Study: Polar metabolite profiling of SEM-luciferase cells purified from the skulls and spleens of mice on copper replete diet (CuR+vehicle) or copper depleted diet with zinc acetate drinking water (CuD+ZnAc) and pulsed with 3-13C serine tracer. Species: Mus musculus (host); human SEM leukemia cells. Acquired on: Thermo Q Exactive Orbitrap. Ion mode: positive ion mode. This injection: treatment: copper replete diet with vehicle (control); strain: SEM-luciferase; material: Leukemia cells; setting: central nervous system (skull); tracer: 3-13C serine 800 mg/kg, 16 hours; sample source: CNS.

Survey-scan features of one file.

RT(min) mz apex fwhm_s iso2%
6.97 158.117 1.5e5 11 -
6.99 406.110 1.4e6 24 -
6.99 324.994 5.6e5 21 -
6.99 483.024 4.9e5 30 -
6.99 304.990 3.4e5 22 -
6.99 442.178 3.2e5 22 -
6.99 426.346 2.8e5 51 -
6.99 340.971 2.4e5 22 -
6.99 401.092 2.3e5 23 -
6.99 174.024 1.5e5 7 -
6.99 126.054 1.4e5 7 -
7.01 296.994 5.4e5 31 -
7.01 312.103 3.1e5 79 -
7.01 373.189 1.3e5 9 -
7.03 231.045 1.7e5 9 -
7.05 194.053 4.0e5 26 -
7.07 247.073 2.9e5 22 -
7.07 273.246 1.8e5 43 -
7.09 431.359 3.7e5 69 -
7.09 444.283 2.7e5 44 -
7.09 422.083 2.4e5 20 -
7.09 135.101 1.9e5 34 -
7.09 118.090 1.7e5 14 -
7.09 280.092 1.5e5 10 -
7.09 230.170 1.5e5 15 -
7.10 302.232 4.4e5 55 -
7.10 361.191 3.4e5 23 -
7.10 407.113 2.4e5 24 -
7.12 382.059 2.5e5 16 -
7.12 665.431 1.8e5 9 -
7.12 155.106 1.5e5 8 -
7.12 222.109 1.3e5 14 -
7.14 354.067 3.1e5 20 -
7.14 237.191 2.0e5 56 -
7.16 141.138 1.2e6 87 -
7.16 171.112 1.1e6 83 -
7.16 253.098 1.0e6 71 -
7.16 228.050 8.9e5 31 -
7.16 184.180 8.6e5 124 -
7.16 236.145 8.1e5 5 -
7.16 172.132 7.4e5 62 -
7.16 226.119 6.7e5 87 -
7.16 182.164 5.6e5 76 -
7.16 138.054 5.0e5 57 -
7.16 186.196 4.8e5 87 -
7.16 450.028 3.4e5 9 -
7.16 157.169 3.1e5 53 -
7.16 438.195 2.9e5 71 -
7.16 162.119 2.8e5 17 -
7.16 162.105 2.6e5 14 -
7.16 173.200 2.5e5 21 -
7.16 160.096 2.4e5 29 -
7.16 144.157 2.2e5 25 -
7.16 179.063 1.9e5 45 -
7.16 187.071 1.9e5 10 -
7.16 172.096 1.9e5 7 -
7.16 156.101 1.9e5 16 -
7.16 208.168 1.9e5 14 -
7.16 472.311 1.8e5 21 -
7.16 294.106 1.6e5 7 -
7.16 261.053 1.5e5 8 -
7.16 188.127 1.4e5 9 -
7.18 313.980 1.0e6 37 -
7.18 214.178 3.7e5 86 -
7.18 117.067 2.1e5 15 -
7.18 336.091 2.0e5 17 -
7.18 313.132 1.8e5 17 -
7.18 289.037 1.7e5 5 -
7.18 242.170 1.5e5 9 -
7.20 329.970 2.5e5 9 -
7.20 506.224 2.4e5 52 -
7.20 667.101 2.1e5 14 -
7.20 116.143 1.8e5 12 -
7.20 163.132 1.6e5 12 -
7.20 468.360 1.5e5 6 -
7.20 157.133 1.4e5 14 -
7.22 327.973 6.8e5 15 -
7.22 334.020 2.1e5 9 -
7.22 343.279 2.1e5 46 -
7.24 332.969 6.0e5 15 -
7.24 334.965 4.9e5 17 -
7.24 336.964 3.2e5 16 -
7.24 326.975 3.0e5 11 -
7.26 328.971 2.2e5 10 -
7.26 704.545 2.2e5 10 -
7.26 126.091 2.1e5 15 -
7.26 292.997 2.1e5 6 -
7.28 666.098 7.7e5 17 -
7.28 116.067 2.8e5 15 -
7.28 117.102 2.1e5 10 -
7.30 292.106 1.2e6 16 -
7.30 305.099 1.1e6 18 -
7.30 262.121 9.5e5 11 -
7.30 332.025 7.2e5 14 -
7.30 300.065 3.8e5 25 -
7.30 153.090 3.4e5 21 -
7.30 205.189 2.9e5 67 -
7.32 160.060 9.3e5 18 -
7.32 131.162 7.0e5 53 -
7.32 236.085 6.4e5 18 -
